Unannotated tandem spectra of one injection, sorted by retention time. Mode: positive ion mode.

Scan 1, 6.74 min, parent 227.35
M/Z,norm. int.
209.32,100
191.30,46
163.27,35
149.24,32
145.25,30
121.22,23
181.30,11
227.35,11
107.19,10
131.22,10
93.16,9
173.27,9
91.14,8
119.20,8
109.17,8
167.24,7
135.18,3
81.11,3

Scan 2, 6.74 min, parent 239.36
M/Z,norm. int.
95.14,100
149.21,92
207.31,60
107.16,49
161.26,38
221.34,35
123.20,33
121.18,31
189.28,27
133.23,25
179.28,24
193.31,23
175.29,21
239.36,19
181.27,19
99.14,19
239.29,7
147.19,5

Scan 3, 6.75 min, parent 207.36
M/Z,norm. int.
89.15,100
57.13,56
55.11,25
133.22,14
151.25,10
101.20,8
149.21,7
83.17,6
145.27,3
107.18,3
130.22,3
73.14,2
59.11,2
173.54,2
207.31,2
207.36,1

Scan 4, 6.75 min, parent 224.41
M/Z,norm. int.
89.15,100
207.36,41
151.25,36
133.22,28
57.13,28
55.11,17
145.27,12
101.20,10
224.35,10
114.08,6
83.17,5
93.16,5
165.22,4
142.10,3
73.14,3
121.18,2
107.18,2
173.54,2

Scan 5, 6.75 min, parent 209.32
M/Z,norm. int.
209.32,100
149.24,66
209.41,53
191.30,50
163.27,49
145.25,30
89.15,30
57.13,25
93.16,20
121.22,18
107.19,17
91.14,17
91.15,17
131.22,17
109.17,16
105.17,15
177.23,5
55.07,4

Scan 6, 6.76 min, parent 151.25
M/Z,norm. int.
123.20,100
89.15,70
95.18,49
67.12,33
151.23,30
141.23,27
81.15,11
93.16,9
55.11,7
105.17,6
95.14,5
151.25,5
133.22,4
79.13,3
151.26,3
130.22,3
69.10,1
96.10,1

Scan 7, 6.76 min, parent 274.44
M/Z,norm. int.
207.31,100
274.45,37
149.21,36
95.14,34
274.49,26
239.36,23
100.17,15
221.34,13
257.39,13
189.28,11
274.42,10
121.18,10
161.26,9
99.14,9
192.29,9
193.31,9
211.27,5
169.22,3

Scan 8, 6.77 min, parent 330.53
M/Z,norm. int.
330.53,100
330.57,17
235.33,5
295.41,5
281.38,5
286.50,4
267.39,4
313.44,4
330.59,4
124.24,4
253.36,3
193.28,3
263.35,3
207.31,3
175.25,3
221.30,3

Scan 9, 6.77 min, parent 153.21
M/Z,norm. int.
125.18,100
97.16,62
55.07,47
143.21,28
79.13,22
153.21,17
153.24,15
125.22,11
83.13,8
93.16,6
95.14,5
81.15,5
55.11,5
111.15,4
69.14,3
107.19,3
67.12,3

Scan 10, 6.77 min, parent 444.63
M/Z,norm. int.
409.56,100
427.58,61
391.53,54
377.50,53
395.53,48
349.47,43
363.50,36
409.59,36
381.53,34
331.45,34
303.42,30
359.47,27
367.50,26
391.56,26
345.48,22
410.56,22
444.68,15
444.72,12

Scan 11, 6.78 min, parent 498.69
M/Z,norm. int.
463.62,100
481.65,87
463.66,85
449.59,69
431.56,56
445.59,54
445.63,52
417.57,49
403.54,48
173.54,45
498.69,42
435.60,42
431.60,41
464.62,41
385.51,39
413.53,38
482.65,38
481.69,34

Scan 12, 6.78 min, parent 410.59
M/Z,norm. int.
393.54,100
375.52,88
410.59,60
347.49,46
361.49,41
315.44,39
333.46,39
329.47,34
357.49,30
392.56,29
287.41,27
375.55,26
343.46,26
393.51,26
410.55,26
301.41,24
410.66,19
410.70,17

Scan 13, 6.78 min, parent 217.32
M/Z,norm. int.
125.18,100
97.16,85
153.21,69
111.15,37
157.24,20
143.21,14
217.30,12
217.37,11
173.54,11
157.26,10
217.34,9
133.23,9
217.39,8
143.23,7
185.26,7
161.26,6
55.07,6
115.09,3

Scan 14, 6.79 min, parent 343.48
M/Z,norm. int.
309.44,100
205.29,78
343.50,71
327.47,70
163.24,64
249.36,61
265.37,61
177.27,58
233.31,55
247.34,55
293.39,55
203.31,52
191.26,49
291.41,49
219.32,49
191.30,48

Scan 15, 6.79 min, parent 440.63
M/Z,norm. int.
405.56,100
423.58,90
440.63,57
345.48,48
387.53,47
391.53,44
377.53,39
359.50,35
423.55,34
363.50,33
373.50,33
440.59,30
405.52,29
299.42,28
327.45,27
424.59,25
440.66,20
373.46,11

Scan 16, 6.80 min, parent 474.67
M/Z,norm. int.
439.60,100
407.54,77
421.57,65
379.51,63
457.62,51
425.57,51
361.49,48
393.54,43
439.63,43
474.72,42
389.51,40
421.60,39
347.46,34
393.51,32
440.60,30
439.56,30
411.57,30
474.69,25

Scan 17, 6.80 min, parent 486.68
M/Z,norm. int.
117.17,100
161.24,13
453.63,13
435.60,8
421.57,7
453.59,7
393.51,6
403.54,6
421.53,6
454.63,6
439.60,5
375.48,5
375.52,5
361.49,5
407.54,5
393.54,4
453.66,3
472.66,3

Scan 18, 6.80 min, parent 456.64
M/Z,norm. int.
421.57,100
439.60,83
421.60,57
407.54,49
361.49,49
403.54,43
389.51,43
393.54,40
375.52,37
343.46,35
403.57,32
456.64,31
379.51,27
439.63,26
315.44,24
371.48,23
456.69,11
456.67,10

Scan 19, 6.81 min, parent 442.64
M/Z,norm. int.
407.57,100
407.54,78
425.57,62
425.60,58
389.55,55
393.51,45
393.54,40
375.52,39
379.51,39
347.46,39
347.49,39
329.46,37
375.48,37
361.52,33
361.49,33
442.65,30
442.70,19

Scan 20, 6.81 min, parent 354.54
M/Z,norm. int.
354.54,100
294.46,62
88.13,25
95.18,20
262.40,14
202.32,13
234.38,12
80.13,11
203.31,10
295.47,9
166.25,9
205.33,7
175.29,7
230.35,7
322.48,7
140.21,7

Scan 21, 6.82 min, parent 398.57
M/Z,norm. int.
363.50,100
381.53,85
303.42,56
335.48,52
331.45,46
398.58,46
317.45,42
349.47,41
345.48,40
321.45,32
257.37,31
398.61,29
243.34,27
289.39,27
398.54,27
289.43,26
398.66,15

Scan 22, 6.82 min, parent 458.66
M/Z,norm. int.
423.58,100
405.56,57
391.53,50
441.61,44
409.56,41
377.53,40
363.50,36
423.55,35
345.48,34
373.50,30
331.45,24
395.56,24
377.50,23
381.53,23
409.52,22
441.58,22
458.75,20
458.71,20

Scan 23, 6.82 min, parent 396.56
M/Z,norm. int.
379.52,100
361.49,81
396.56,81
361.52,67
396.61,59
379.55,58
333.46,56
364.50,48
347.46,44
301.41,42
319.43,42
343.49,38
315.47,37
315.44,34
259.35,34
273.38,33
396.65,18

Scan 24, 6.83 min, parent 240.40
M/Z,norm. int.
165.25,100
223.35,88
181.30,62
123.20,60
205.33,40
163.27,27
137.23,23
121.22,16
109.21,12
121.18,11
95.18,11
240.41,10
181.27,8
119.20,8
93.16,6
147.23,6
85.11,6
69.10,4

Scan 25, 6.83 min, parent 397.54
M/Z,norm. int.
363.50,100
381.53,99
319.43,42
317.45,39
397.66,38
345.48,37
335.48,37
349.47,36
257.37,34
380.55,34
275.40,33
303.42,33
331.45,32
366.48,30
321.45,29
273.38,28
380.52,27

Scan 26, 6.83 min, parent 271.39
M/Z,norm. int.
157.21,100
115.19,24
73.14,14
193.28,4
83.13,3
165.25,3
271.41,3
179.25,3
69.07,2
151.23,2
213.30,2
239.33,2
211.31,2
207.27,2
271.39,2
105.17,2
133.23,2
133.20,2

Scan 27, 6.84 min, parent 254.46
M/Z,norm. int.
69.14,100
101.16,92
254.46,74
118.20,60
186.33,44
236.36,30
222.32,23
254.39,16
198.28,15
162.25,13
177.27,12
254.44,11
195.30,11
184.32,10
222.33,8
59.11,7
195.25,7

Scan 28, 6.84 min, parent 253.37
M/Z,norm. int.
221.31,100
253.37,19
133.21,16
193.29,14
179.26,11
193.28,9
221.35,8
179.33,7
147.20,7
235.45,6
151.24,5
175.25,5
147.23,5
253.36,5
193.33,4
235.37,4
239.26,2

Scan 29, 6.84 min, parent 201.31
M/Z,norm. int.
123.20,100
151.23,99
95.18,58
81.15,23
155.26,17
201.35,13
141.23,13
109.17,10
105.17,9
133.20,9
169.25,8
67.12,7
183.28,6
173.54,5
97.16,4
107.19,4
55.07,4
85.99,1

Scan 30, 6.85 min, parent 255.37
M/Z,norm. int.
255.46,100
177.27,27
195.29,27
135.21,23
223.32,23
107.19,21
255.33,21
149.24,19
163.24,19
69.14,19
101.16,15
237.35,15
255.37,15
205.29,14
181.26,14
121.18,12
195.25,11
135.18,7

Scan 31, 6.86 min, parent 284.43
M/Z,norm. int.
252.37,100
267.39,92
284.43,85
207.31,63
284.48,63
270.32,58
224.35,56
284.45,47
284.58,46
249.36,44
235.33,42
266.40,38
193.28,37
161.26,36
210.32,36
192.29,35
284.50,34

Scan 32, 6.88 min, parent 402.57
M/Z,norm. int.
367.50,100
402.66,87
86.18,80
229.38,79
257.40,68
353.47,65
307.42,63
335.45,54
321.45,49
385.53,46
339.48,45
211.35,44
146.26,43
289.39,42
349.47,41
325.45,41
261.37,38

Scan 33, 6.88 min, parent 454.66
M/Z,norm. int.
419.59,100
437.61,86
454.66,61
419.55,57
401.56,54
437.58,53
341.48,40
387.53,38
359.51,38
405.52,35
373.53,35
391.53,34
359.47,33
405.56,31
373.50,31
454.62,31
345.48,30
454.70,28

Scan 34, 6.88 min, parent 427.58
M/Z,norm. int.
393.54,100
411.57,65
375.52,44
333.46,40
393.51,40
361.49,40
347.49,37
411.54,35
315.43,32
379.51,32
365.52,31
410.56,30
392.53,26
273.38,23
287.41,22
199.24,22
365.49,21
343.31,15

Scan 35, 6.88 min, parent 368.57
M/Z,norm. int.
368.57,100
308.49,98
102.16,20
95.18,19
351.49,17
309.50,16
333.46,14
368.54,12
291.41,9
94.16,8
273.38,8
216.35,8
336.48,8
305.44,8
248.41,7
155.26,7

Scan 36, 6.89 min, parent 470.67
M/Z,norm. int.
435.60,100
453.63,57
403.54,44
417.57,43
421.57,39
435.63,34
375.52,34
389.55,33
357.49,32
470.67,32
436.60,28
407.57,28
417.60,27
453.59,24
385.51,23
435.56,23
393.54,22
453.66,18

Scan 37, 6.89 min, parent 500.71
M/Z,norm. int.
467.62,100
467.65,96
449.63,76
435.56,71
421.57,63
449.59,62
435.60,59
407.54,58
389.51,58
453.59,55
468.62,49
417.57,47
485.68,43
453.62,42
485.64,41
431.60,40
389.55,39
439.60,38

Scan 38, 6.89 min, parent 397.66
M/Z,norm. int.
397.66,100
379.64,37
363.50,33
381.53,26
335.48,16
303.42,13
317.45,12
366.48,11
345.48,10
349.47,10
380.55,9
331.45,8
363.54,8
321.45,8
257.37,7
285.39,7
289.43,7

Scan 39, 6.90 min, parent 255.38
M/Z,norm. int.
193.24,100
121.18,63
165.22,61
225.30,58
137.20,41
147.19,37
93.16,34
207.27,34
179.25,24
149.21,21
55.07,19
175.21,18
165.25,15
147.23,15
119.17,13
243.33,13
123.17,13
197.28,12

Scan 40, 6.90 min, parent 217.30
M/Z,norm. int.
176.29,100
217.34,48
125.18,46
217.30,37
157.26,33
97.16,31
175.29,30
123.20,28
148.27,26
217.31,26
183.28,24
153.21,23
217.37,21
143.23,19
217.39,18
111.15,17
217.26,10
146.85,9

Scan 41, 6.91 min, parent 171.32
M/Z,norm. int.
171.32,100
72.12,87
89.16,63
55.11,32
83.17,24
108.20,3
56.11,2
171.29,2
126.22,2
98.20,2
79.13,2
107.19,2
125.24,2
84.17,2
111.15,1
67.12,1

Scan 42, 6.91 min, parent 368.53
M/Z,norm. int.
368.57,100
308.49,100
351.49,43
333.46,34
368.54,30
291.41,24
305.44,21
95.18,21
319.43,21
273.38,19
102.16,18
309.50,18
333.50,17
231.33,16
336.48,16
245.36,15
319.40,8

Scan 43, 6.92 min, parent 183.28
M/Z,norm. int.
123.20,100
183.28,25
95.18,19
151.23,15
105.17,14
109.17,13
142.26,11
81.15,9
67.12,8
114.08,5
165.25,5
141.23,4
133.20,4
55.11,4
91.14,4
183.25,3
79.13,3
123.17,3

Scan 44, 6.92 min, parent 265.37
M/Z,norm. int.
265.49,100
224.35,65
248.45,60
205.29,52
265.41,52
236.44,48
159.24,43
163.24,42
205.33,37
247.38,32
265.37,30
177.27,30
187.26,30
187.30,26
191.30,25
191.26,25

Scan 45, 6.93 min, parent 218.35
M/Z,norm. int.
183.28,100
123.20,89
151.23,61
155.26,33
95.18,31
201.31,26
169.25,18
141.23,18
218.41,18
218.43,17
81.15,16
218.33,10
218.30,9
173.54,8
105.17,7
109.17,6
177.15,6
115.09,6

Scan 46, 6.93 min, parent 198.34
M/Z,norm. int.
198.35,100
180.32,72
152.29,33
138.23,15
110.21,14
109.21,12
69.14,11
170.29,9
124.20,6
67.12,5
137.22,5
55.11,5
170.32,4
173.55,4
137.23,3
95.18,3
116.08,3
75.01,1

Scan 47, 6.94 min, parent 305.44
M/Z,norm. int.
190.27,100
275.38,17
258.37,13
144.21,10
257.35,8
162.25,8
289.43,8
276.40,7
247.34,7
201.29,7
187.26,6
188.29,6
105.17,6
215.32,6
247.38,6
159.24,6

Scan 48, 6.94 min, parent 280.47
M/Z,norm. int.
222.33,100
250.36,41
194.31,32
166.29,17
126.25,15
124.20,14
205.29,14
204.30,13
177.27,13
164.23,12
265.41,12
251.34,12
190.27,11
264.39,11
223.32,11
163.24,11
177.23,6

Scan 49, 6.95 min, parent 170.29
M/Z,norm. int.
55.11,100
97.20,61
83.17,59
107.19,58
125.22,53
170.29,51
79.13,35
124.24,35
142.26,25
135.21,24
67.12,21
57.13,21
81.15,17
93.16,14
55.07,14
86.15,14
153.24,12
69.10,7

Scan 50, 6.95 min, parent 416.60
M/Z,norm. int.
245.35,100
155.22,47
195.26,28
227.32,21
137.20,20
381.53,15
213.29,15
399.56,14
167.24,13
111.15,9
246.35,9
349.47,7
363.50,6
367.50,5
149.21,5
416.66,5
321.45,5
177.23,4

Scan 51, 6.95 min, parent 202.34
M/Z,norm. int.
55.11,100
97.20,99
125.22,98
171.29,93
83.17,45
126.22,41
107.19,39
98.20,33
108.20,30
79.13,21
136.22,18
135.21,18
154.25,17
153.24,17
56.11,16
84.17,15
69.10,9
55.07,8

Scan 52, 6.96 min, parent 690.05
M/Z,norm. int.
690.05,100
615.98,16
190.31,8
220.35,7
616.98,7
248.37,6
173.54,5
689.99,5
672.90,3
274.45,2
109.17,2
127.16,2
220.36,2
224.35,2
153.21,2
141.19,2
266.35,2
573.73,2

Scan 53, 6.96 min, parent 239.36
M/Z,norm. int.
193.31,100
179.28,96
203.31,93
121.22,90
175.29,85
221.34,78
111.15,74
239.36,73
221.42,71
161.26,58
137.20,56
119.20,54
109.17,52
123.20,51
133.23,50
93.16,47
101.12,26
55.07,24

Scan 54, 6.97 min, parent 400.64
M/Z,norm. int.
400.65,100
365.52,12
383.55,8
365.49,7
383.51,7
347.49,6
333.46,6
351.46,5
351.49,5
319.47,5
305.40,4
287.41,4
337.46,4
305.44,4
277.38,4
291.41,4

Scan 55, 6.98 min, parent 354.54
M/Z,norm. int.
354.54,100
88.13,90
203.31,44
175.29,36
294.46,26
337.46,23
337.50,20
354.51,18
319.47,17
202.32,17
322.45,17
95.18,16
277.38,15
262.40,15
235.37,14
217.30,13

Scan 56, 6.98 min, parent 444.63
M/Z,norm. int.
409.56,100
349.47,64
427.58,58
377.50,58
395.53,56
381.53,49
409.59,44
363.50,42
391.53,42
331.45,41
303.42,33
359.47,31
367.50,30
391.56,27
289.39,26
335.44,24
444.68,23
444.72,21

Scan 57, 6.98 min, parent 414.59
M/Z,norm. int.
379.52,100
397.54,80
414.67,71
347.46,58
365.49,56
351.49,53
319.43,52
379.55,47
337.46,42
333.46,40
361.49,37
361.52,36
414.59,34
273.38,33
301.41,32
305.40,30
259.35,28
414.71,23

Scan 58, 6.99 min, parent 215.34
M/Z,norm. int.
165.25,100
137.23,84
133.23,70
151.26,67
99.14,58
79.13,51
179.28,47
119.20,39
123.20,36
109.21,24
95.18,23
151.23,20
105.17,18
183.28,18
215.34,17
121.18,16
85.11,4
55.07,3

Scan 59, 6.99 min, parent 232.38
M/Z,norm. int.
165.25,100
232.44,75
137.23,63
151.26,60
215.34,53
133.23,52
99.14,49
197.31,43
119.20,38
179.28,37
183.28,37
79.13,23
232.33,23
232.40,23
232.36,19
215.28,19
232.29,19
190.24,10

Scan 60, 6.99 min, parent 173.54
M/Z,norm. int.
173.38,100
173.27,39
85.15,23
67.12,23
71.12,23
113.17,20
173.30,14
60.14,13
95.14,12
146.85,10
145.24,10
131.22,10
123.17,9
91.14,8
155.24,8
173.23,8
145.21,8
95.18,7

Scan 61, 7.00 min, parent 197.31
M/Z,norm. int.
121.18,100
137.23,83
165.25,82
123.20,61
119.20,28
133.23,22
95.18,20
179.28,20
93.16,19
105.17,16
79.13,16
81.15,15
151.26,15
95.14,14
91.14,13
197.31,13
85.11,12
55.07,8

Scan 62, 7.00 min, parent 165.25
M/Z,norm. int.
121.18,100
165.25,46
123.20,38
137.23,34
93.16,21
95.14,20
119.20,20
91.14,18
79.13,18
55.07,18
165.27,17
67.12,10
105.17,10
147.23,10
81.15,9
95.18,9
109.21,6
81.11,5

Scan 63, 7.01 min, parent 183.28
M/Z,norm. int.
99.14,100
123.20,82
165.25,49
79.13,38
137.23,35
71.12,34
95.18,29
151.23,24
183.28,20
119.20,19
109.17,17
105.17,16
183.37,14
81.15,10
67.12,10
114.08,8
173.54,7
132.11,4

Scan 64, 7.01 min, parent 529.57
M/Z,norm. int.
259.19,100
495.68,29
173.54,27
495.64,20
79.10,19
97.12,18
494.66,17
477.65,16
463.62,15
463.58,14
435.56,12
494.70,12
417.53,11
477.61,11
467.62,11
101.16,11
513.70,11
481.65,10

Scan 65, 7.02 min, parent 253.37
M/Z,norm. int.
253.37,100
161.23,46
221.31,23
193.29,18
194.30,17
133.21,7
189.25,6
147.20,5
134.22,4
193.28,3
145.22,1
151.23,1
121.20,1
162.24,1
133.20,1
235.37,1
189.24,1

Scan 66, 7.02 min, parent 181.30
M/Z,norm. int.
121.22,100
93.16,66
181.30,60
163.27,59
55.07,47
125.22,47
107.19,46
79.13,44
181.27,39
153.24,34
123.20,33
117.09,26
105.17,26
135.25,25
81.15,24
119.20,24
95.18,24
121.18,23

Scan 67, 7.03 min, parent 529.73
M/Z,norm. int.
495.68,100
259.19,76
495.64,49
477.65,46
481.65,39
463.62,39
449.59,38
435.56,36
449.63,36
463.58,35
417.57,33
435.60,33
481.61,33
513.71,31
467.62,30
477.61,30
445.59,29
417.53,26

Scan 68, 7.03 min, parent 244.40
M/Z,norm. int.
191.30,100
227.35,74
173.27,37
209.32,33
244.45,26
155.24,21
145.25,13
163.27,11
194.28,8
107.16,8
244.34,7
181.30,7
121.22,6
169.25,5
131.22,5
244.41,5
115.15,5
55.07,3

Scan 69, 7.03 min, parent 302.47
M/Z,norm. int.
135.21,100
302.51,95
302.47,85
185.36,36
184.35,18
74.13,16
267.39,15
200.31,14
253.36,12
267.40,11
302.55,11
235.33,10
271.38,10
215.33,10
207.31,10
107.16,10
243.31,5

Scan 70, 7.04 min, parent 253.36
M/Z,norm. int.
253.37,100
161.23,45
221.31,23
193.29,19
194.30,16
189.25,7
133.21,6
193.28,5
147.20,5
134.22,4
221.42,3
133.20,2
145.22,2
165.30,2
235.37,2
175.25,2
189.24,1

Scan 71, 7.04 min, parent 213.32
M/Z,norm. int.
153.24,100
125.22,72
107.19,40
55.07,28
135.21,21
181.27,18
93.16,16
79.13,12
199.29,12
163.24,10
117.19,8
213.41,8
81.15,8
91.14,6
67.12,6
111.15,6
55.11,5
85.11,4

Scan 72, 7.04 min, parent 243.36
M/Z,norm. int.
193.28,100
115.15,99
165.25,80
183.28,79
123.20,61
151.23,37
55.07,31
109.17,30
169.25,28
119.20,28
95.18,27
147.23,26
105.17,25
137.23,24
87.13,23
243.38,22
107.19,21
113.17,20

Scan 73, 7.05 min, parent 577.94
M/Z,norm. int.
117.17,100
89.15,64
133.22,51
577.90,45
118.17,25
177.29,16
543.72,13
577.85,13
221.36,13
87.13,13
161.24,12
199.32,11
73.10,10
560.77,10
525.72,9
399.62,8
543.77,8
111.15,7

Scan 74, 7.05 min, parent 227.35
M/Z,norm. int.
191.30,100
173.27,47
155.24,31
145.25,21
227.35,20
181.30,18
209.32,18
107.16,18
163.27,14
121.22,13
131.22,11
107.19,10
79.13,10
99.14,9
149.24,8
81.15,7
55.07,2
85.11,2

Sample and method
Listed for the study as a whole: Synechococcus, environmental samples
MS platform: Orbitrap ID-X
Study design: Interlaboratory comparison of LC-MS analysis of marine dissolved organic matter and algal extracts. Samples include algal extracts (A), a mixture (M), and dilutions/mixtures thereof, with blanks and QC mixes measured in triplicate in positive mode.
Run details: method: Orbitrap ID-X, positive mode, MS2; extract: PPL solid-phase extraction
Study: DOM Interlab-LCMS 2021 - lab13
